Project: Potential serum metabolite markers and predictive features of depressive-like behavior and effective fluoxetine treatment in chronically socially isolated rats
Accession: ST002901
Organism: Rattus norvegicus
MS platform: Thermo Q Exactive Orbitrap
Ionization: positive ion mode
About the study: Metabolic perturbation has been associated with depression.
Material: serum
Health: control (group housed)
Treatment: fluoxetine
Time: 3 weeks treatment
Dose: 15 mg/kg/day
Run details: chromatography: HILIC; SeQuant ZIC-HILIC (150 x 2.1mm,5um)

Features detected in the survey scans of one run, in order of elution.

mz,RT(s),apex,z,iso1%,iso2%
550.339,317,2.4e4,-,-,-
174.076,317,1.9e4,-,-,-
205.050,321,3.8e4,-,-,-
156.065,321,3.4e4,-,-,-
132.011,321,2.1e4,-,-,-
102.037,321,2.1e4,-,-,-
183.068,324,5.8e5,1,7,5
538.482,324,5.6e4,1,38,-
165.058,324,5.3e4,-,-,-
230.046,324,2.9e4,-,-,-
526.482,324,2.6e4,-,-,-
158.117,327,3.6e5,1,8,-
512.467,327,3.0e5,1,28,-
510.451,327,1.6e5,1,38,-
254.111,327,1.4e5,-,-,-
196.169,327,1.4e5,-,-,-
582.290,327,9.6e4,1,37,-
160.133,327,8.7e4,-,-,-
378.321,327,6.8e4,-,-,-
234.206,327,5.0e4,-,-,-
498.451,327,4.6e4,-,-,-
162.076,327,3.9e4,-,-,-
191.045,327,3.7e4,-,-,-
186.076,327,3.6e4,-,-,-
112.076,327,2.2e4,-,-,-
318.227,327,2.2e4,-,-,-
576.374,327,1.8e4,-,-,-
113.034,331,9.3e5,1,5,-
329.127,331,5.7e5,1,13,-
215.102,331,5.5e5,1,10,-
245.076,331,4.9e5,1,9,-
281.106,331,4.6e5,1,13,-
173.092,331,2.4e5,-,-,-
208.064,331,2.2e5,1,9,-
489.145,331,1.6e5,-,-,-
127.086,331,1.6e5,-,-,-
145.049,331,1.1e5,-,-,-
267.058,331,9.7e4,-,-,-
484.435,331,9.7e4,-,-,-
135.091,331,8.8e4,-,-,-
507.112,331,7.9e4,-,-,-
258.206,331,7.0e4,-,-,-
142.123,331,5.7e4,-,-,-
550.392,331,5.3e4,-,-,-
293.112,331,5.3e4,-,-,-
503.128,331,5.0e4,-,-,-
83.040,331,4.6e4,-,-,-
394.170,331,4.6e4,-,-,-
154.061,331,4.0e4,-,-,-
223.988,331,3.8e4,-,-,-
86.023,331,3.4e4,-,-,-
262.103,331,3.3e4,-,-,-
197.092,331,3.0e4,-,-,-
159.124,331,2.3e4,-,-,-
880.588,331,2.0e4,-,-,-
306.100,331,1.8e4,-,-,-
116.070,334,5.7e5,-,-,-
180.065,334,4.5e5,-,-,-
585.270,334,2.1e5,1,40,-
128.070,334,1.9e5,-,-,-
225.006,334,1.4e5,-,-,-
242.032,334,1.1e5,-,-,-
257.113,334,4.3e4,-,-,-
479.220,334,4.0e4,-,-,-
229.097,334,3.7e4,-,-,-
201.168,334,3.6e4,-,-,-
202.053,334,3.2e4,-,-,-
263.993,334,2.8e4,-,-,-
554.252,334,2.3e4,-,-,-
122.084,334,2.2e4,-,-,-
448.341,337,1.1e6,1,28,-
162.055,337,7.9e5,1,9,-
84.057,337,5.3e5,-,-,-
170.117,337,2.0e5,-,-,-
777.393,337,1.7e5,1,41,-
456.404,337,1.3e5,1,31,-
83.052,337,8.1e4,-,-,-
556.329,337,6.4e4,1,30,-
222.185,337,6.1e4,-,-,-
240.195,337,5.9e4,-,-,-
226.180,337,4.0e4,-,-,-
263.087,337,4.0e4,-,-,-
604.274,337,3.9e4,-,-,-
182.048,337,2.5e4,-,-,-
144.044,337,2.1e4,-,-,-
233.113,341,2.1e5,1,12,-
677.345,341,2.1e5,1,42,-
454.388,341,2.0e5,1,30,-
538.280,341,1.8e5,1,32,-
67.042,341,1.5e5,-,-,-
450.357,341,7.9e4,1,32,-
83.051,341,7.8e4,-,-,-
663.332,341,7.4e4,-,-,-
442.388,341,6.5e4,-,-,-
126.022,341,4.9e4,-,-,-
757.301,341,3.9e4,-,-,-
440.372,341,3.2e4,-,-,-
250.037,341,3.0e4,-,-,-
134.027,341,2.5e4,-,-,-
355.263,341,2.3e4,-,-,-
256.175,341,2.1e4,-,-,-
102.066,344,1.1e6,-,-,-
123.091,344,3.1e5,1,8,-
809.444,344,2.6e5,1,46,15
462.266,344,2.4e5,1,30,-
498.323,344,1.9e5,1,32,-
452.373,344,1.7e5,-,-,-
111.091,344,9.8e4,-,-,-
177.138,344,9.7e4,-,-,-
82.042,344,6.2e4,-,-,-
81.047,344,5.4e4,-,-,-
446.325,344,4.4e4,-,-,-
83.041,344,4.3e4,-,-,-
207.112,344,3.8e4,-,-,-
350.120,344,3.1e4,-,-,-
498.287,347,8.9e5,1,29,4
191.077,347,7.9e5,-,-,-
210.076,347,7.0e5,1,11,-
200.164,347,3.3e5,-,-,-
414.357,347,3.2e5,1,32,-
843.428,347,2.6e5,1,48,-
412.341,347,9.7e4,-,-,-
148.071,347,9.7e4,-,-,-
536.323,347,8.6e4,-,-,-
162.091,347,6.3e4,-,-,-
445.287,347,4.1e4,-,-,-
175.071,347,3.3e4,-,-,-
667.339,347,2.8e4,-,-,-
133.329,347,2.7e4,-,-,-
89.042,347,2.6e4,-,-,-
320.155,347,2.2e4,-,-,-
103.054,347,2.0e4,-,-,-
338.165,351,6.8e5,1,7,-
310.128,351,2.4e5,1,19,-
422.325,351,1.7e5,1,31,-
208.096,351,1.6e5,-,-,-
84.066,351,8.2e4,-,-,-
292.117,351,6.0e4,-,-,-
85.028,351,5.8e4,-,-,-
337.162,351,5.0e4,-,-,-
253.154,351,3.1e4,-,-,-
85.026,351,3.0e4,-,-,-
344.227,351,2.9e4,-,-,-
196.133,351,2.1e4,-,-,-
398.326,354,1.4e6,1,22,-
102.128,354,1.3e6,1,7,-
83.058,354,5.2e5,-,-,-
396.310,354,3.6e5,1,20,-
394.294,354,1.9e5,-,-,-
67.042,354,1.8e5,-,-,-
127.050,354,1.8e5,-,-,-
841.413,354,1.6e5,1,38,-
209.128,354,4.3e4,-,-,-
384.310,354,3.8e4,-,-,-
168.138,354,3.2e4,-,-,-
256.190,354,2.3e4,-,-,-
496.272,357,7.5e5,1,28,-
478.261,357,4.5e5,1,30,-
386.326,357,2.6e5,1,27,-
574.314,357,2.4e5,1,36,-
460.251,357,1.0e5,-,-,-
135.091,357,9.1e4,-,-,-
353.247,357,6.2e4,-,-,-
325.252,357,4.2e4,-,-,-
271.092,361,9.3e5,-,-,-
536.264,361,1.4e5,1,28,-
139.050,361,1.3e5,-,-,-
154.122,361,9.4e4,-,-,-
270.206,361,6.8e4,-,-,-
661.317,361,6.0e4,-,-,-
764.540,361,2.2e4,-,-,-
388.253,361,1.9e4,-,-,-
219.174,364,1.1e6,1,16,-
219.097,364,1.1e6,1,13,-
368.279,364,6.5e5,1,21,-
190.050,364,4.8e5,1,14,-
807.429,364,4.5e5,1,47,-
84.081,364,3.9e5,-,-,-
299.127,364,3.1e5,-,-,-
130.050,364,2.6e5,-,-,-
118.122,364,2.6e5,-,-,-
308.221,364,1.6e5,-,-,-
184.060,364,1.2e5,-,-,-
83.081,364,8.2e4,-,-,-
146.117,364,8.1e4,-,-,-
497.140,364,6.4e4,-,-,-
202.071,364,3.8e4,-,-,-
814.444,364,3.3e4,-,-,-
171.076,364,3.3e4,-,-,-
141.066,364,2.3e4,-,-,-
276.143,367,9.6e5,1,12,-
74.096,367,8.1e5,-,-,-
113.107,367,8.1e5,1,9,-
84.057,367,7.4e5,-,-,-
118.086,367,7.3e5,-,-,-
88.039,367,6.2e5,-,-,-
174.112,367,5.8e5,1,10,-
128.107,367,4.5e5,-,-,-
342.336,367,4.2e5,-,-,-
108.068,367,3.9e5,-,-,-
370.367,367,2.5e5,1,23,-
258.133,367,2.5e5,-,-,-
358.294,367,2.1e5,-,-,-
88.112,367,1.7e5,-,-,-
230.138,367,1.2e5,-,-,-
244.190,367,1.0e5,-,-,-
79.990,367,8.1e4,-,-,-
283.160,367,8.1e4,-,-,-
73.537,367,8.0e4,-,-,-
356.278,367,7.8e4,-,-,-
248.149,367,7.0e4,-,-,-
228.159,367,6.7e4,-,-,-
156.065,367,6.2e4,-,-,-
124.076,367,5.7e4,-,-,-
129.138,367,5.7e4,-,-,-
395.050,367,5.3e4,-,-,-
185.071,367,5.1e4,-,-,-
94.065,367,4.8e4,-,-,-
130.122,367,4.7e4,-,-,-
198.112,367,4.6e4,-,-,-
152.107,367,4.4e4,-,-,-
238.074,367,4.1e4,-,-,-
168.123,367,4.0e4,-,-,-
147.983,367,3.8e4,-,-,-
440.336,367,3.7e4,-,-,-
167.118,367,3.3e4,-,-,-
251.185,367,3.2e4,-,-,-
186.112,367,2.6e4,-,-,-
180.138,367,2.5e4,-,-,-
222.149,367,2.2e4,-,-,-
165.102,367,2.1e4,-,-,-
420.331,367,1.9e4,-,-,-
877.560,367,1.9e4,-,-,-
342.263,371,6.1e5,1,17,-
303.070,371,4.7e5,1,16,-
316.136,371,4.2e5,1,14,-
150.091,371,2.6e5,-,-,-
127.039,371,2.2e5,-,-,-
325.052,371,1.9e5,-,-,-
294.141,371,1.7e5,-,-,-
294.171,371,1.4e5,-,-,-
315.094,371,1.2e5,-,-,-
168.102,371,1.0e5,-,-,-
274.110,371,8.7e4,-,-,-
300.168,371,7.8e4,-,-,-
202.143,371,7.3e4,-,-,-
466.173,371,6.4e4,-,-,-
130.061,371,4.9e4,-,-,-
335.234,371,4.5e4,-,-,-
181.129,371,4.3e4,-,-,-
212.149,371,4.2e4,-,-,-
323.153,371,3.7e4,-,-,-
391.339,371,3.7e4,-,-,-
85.040,371,3.5e4,-,-,-
71.013,371,3.0e4,-,-,-
394.078,371,2.9e4,-,-,-
212.128,371,2.8e4,-,-,-
880.586,371,2.8e4,-,-,-
87.055,371,1.9e4,-,-,-
162.112,371,1.9e4,-,-,-
101.073,371,1.9e4,-,-,-
340.320,371,1.8e4,-,-,-
176.128,374,1.1e6,1,8,-
365.191,374,1.9e5,-,-,-
221.036,374,1.3e5,-,-,-
290.123,374,8.0e4,-,-,-
183.988,374,3.4e4,-,-,-
98.096,374,2.9e4,-,-,-
105.045,374,2.4e4,-,-,-
215.979,374,1.9e4,-,-,-
173.092,374,1.8e4,-,-,-
258.278,374,1.8e4,-,-,-
84.081,377,4.7e5,-,-,-
156.138,377,4.2e5,-,-,-
174.149,377,2.2e5,-,-,-
368.155,377,1.9e5,-,-,-
290.174,377,1.5e5,-,-,-
193.041,377,8.6e4,-,-,-
176.037,377,6.9e4,-,-,-
328.247,377,5.3e4,-,-,-
330.263,377,4.4e4,-,-,-
384.050,377,3.5e4,-,-,-
298.346,377,2.8e4,-,-,-
199.975,377,2.4e4,-,-,-
186.981,377,2.4e4,-,-,-
208.060,377,2.1e4,-,-,-
116.107,381,1.2e6,1,6,-
258.206,381,8.2e4,-,-,-
201.991,381,6.7e4,-,-,-
340.247,381,6.2e4,-,-,-
740.520,381,5.9e4,-,-,-
742.537,381,4.6e4,-,-,-
96.044,381,3.6e4,-,-,-
316.248,384,9.5e5,1,18,-
209.072,384,5.1e5,-,-,-
250.143,384,1.9e5,-,-,-
211.070,384,1.7e5,-,-,-
160.097,384,1.4e5,-,-,-
124.087,384,1.1e5,-,-,-
192.102,384,9.5e4,-,-,-
191.062,384,5.4e4,-,-,-
210.112,384,2.2e4,-,-,-
314.232,387,8.4e5,1,19,-
226.099,387,3.8e5,1,17,34
485.191,387,1.2e5,-,-,-
809.444,387,9.1e4,1,44,-
141.010,387,3.2e4,-,-,-
498.288,391,7.2e5,1,28,-
462.266,391,5.2e5,1,32,-
158.154,391,3.2e5,-,-,-
538.280,391,2.6e5,1,32,-
125.107,391,8.9e4,-,-,-
647.392,391,8.9e4,-,-,-
210.149,391,3.6e4,-,-,-
436.159,394,1.5e6,1,20,-
358.185,394,2.6e5,-,-,-
366.336,394,2.2e5,1,32,-
210.087,394,1.9e5,-,-,-
157.061,394,1.5e5,-,-,-
97.076,394,9.3e4,-,-,-
172.133,394,7.5e4,-,-,-
188.070,394,6.4e4,-,-,-
136.076,394,3.0e4,-,-,-
242.174,397,1.4e6,-,-,-
195.057,397,1.3e6,1,11,27
514.282,397,1.3e6,1,33,-
531.309,397,1.2e6,1,29,-
84.057,397,9.0e5,-,-,-
86.096,397,8.8e5,1,6,-
116.070,397,7.6e5,-,-,-
177.046,397,7.4e5,1,14,35
128.107,397,5.8e5,-,-,-
358.112,397,5.8e5,-,-,-
182.081,397,5.5e5,-,-,-
205.041,397,5.4e5,1,19,30
149.046,397,5.1e5,-,-,-
150.055,397,4.7e5,1,6,-
496.271,397,4.7e5,-,-,-
125.015,397,4.6e5,-,-,-
151.031,397,4.4e5,-,-,-
312.110,397,4.3e5,-,-,-
139.119,397,3.9e5,-,-,-
142.122,397,3.4e5,-,-,-
223.051,397,3.0e5,-,-,-
105.042,397,3.0e5,-,-,-
128.070,397,2.5e5,-,-,-
142.078,397,2.2e5,-,-,-
222.068,397,2.1e5,-,-,-
115.054,397,1.9e5,-,-,-
478.261,397,1.9e5,-,-,-
220.081,397,1.7e5,-,-,-
129.104,397,1.6e5,-,-,-
218.138,397,1.5e5,-,-,-
127.012,397,1.4e5,-,-,-
289.154,397,1.3e5,-,-,-
172.096,397,1.3e5,-,-,-
163.031,397,1.2e5,-,-,-
139.988,397,1.2e5,-,-,-
170.117,397,1.2e5,-,-,-
225.049,397,1.1e5,-,-,-
141.070,397,1.1e5,-,-,-
351.016,397,1.0e5,-,-,-
153.028,397,9.9e4,-,-,-
162.076,397,9.8e4,-,-,-
197.001,397,9.6e4,-,-,-
368.351,397,9.6e4,-,-,-
435.205,397,8.8e4,-,-,-
117.070,397,8.1e4,-,-,-
152.026,397,7.6e4,-,-,-
251.048,397,7.5e4,-,-,-
186.149,397,7.4e4,-,-,-
328.320,397,7.4e4,-,-,-
224.065,397,7.3e4,-,-,-
122.060,397,7.2e4,-,-,-
110.522,397,7.0e4,-,-,-
232.154,397,6.9e4,-,-,-
111.055,397,6.9e4,-,-,-
153.066,397,6.9e4,-,-,-
206.084,397,6.9e4,-,-,-
103.955,397,6.7e4,-,-,-
179.025,397,6.7e4,-,-,-
296.125,397,6.7e4,-,-,-
120.065,397,6.7e4,-,-,-
171.138,397,6.1e4,-,-,-
257.113,397,5.9e4,-,-,-
180.989,397,5.7e4,-,-,-
225.087,397,5.0e4,-,-,-
239.148,397,4.7e4,-,-,-
137.998,397,4.5e4,-,-,-
109.076,397,4.3e4,-,-,-
306.100,397,4.0e4,-,-,-
96.057,397,3.8e4,-,-,-
126.066,397,3.5e4,-,-,-
129.066,397,3.1e4,-,-,-
97.039,397,2.6e4,-,-,-
166.053,400,1.1e6,-,-,-
83.058,400,9.1e5,-,-,-
200.164,400,7.8e5,1,7,-
303.070,400,7.8e5,1,15,-
213.123,400,6.9e5,1,10,-
